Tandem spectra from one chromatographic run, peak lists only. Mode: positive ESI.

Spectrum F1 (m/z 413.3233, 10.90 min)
181.0848:5
197.0804:6
413.3256:100

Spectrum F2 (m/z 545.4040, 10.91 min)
543.3824:5
545.4017:100

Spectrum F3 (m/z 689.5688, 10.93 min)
263.2005:2
267.1266:1
295.1585:1
449.3608:5
450.3562:1
687.5888:1
689.5685:100

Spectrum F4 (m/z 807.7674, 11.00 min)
211.0944:1
255.1216:1
377.2664:1
716.6127:1
803.6247:2
804.6422:17
805.6365:7
807.7667:100

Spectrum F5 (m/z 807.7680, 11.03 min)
803.6360:1
804.6379:7
805.6471:2
807.7690:100

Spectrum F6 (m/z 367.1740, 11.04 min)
179.0695:48
209.0814:44
210.0833:49
221.1148:64
239.0906:45
307.1566:100
309.1667:60
311.1829:43

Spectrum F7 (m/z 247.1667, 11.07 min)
148.0874:100
149.0903:10
165.1142:36
165.9769:4
167.9947:23
175.1008:3
189.1132:13
190.0930:3
200.0544:3

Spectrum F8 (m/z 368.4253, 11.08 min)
268.0603:28
269.0673:6
270.0611:6
368.4262:100

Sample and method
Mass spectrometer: maXis
Material: synthetic acyl ester mixture with fatty acid C4:0
Run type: standard
Method: LC-MS/MS, maXis Q-ToF, positive mode
Project: Synthetic mixtures of acyl esters
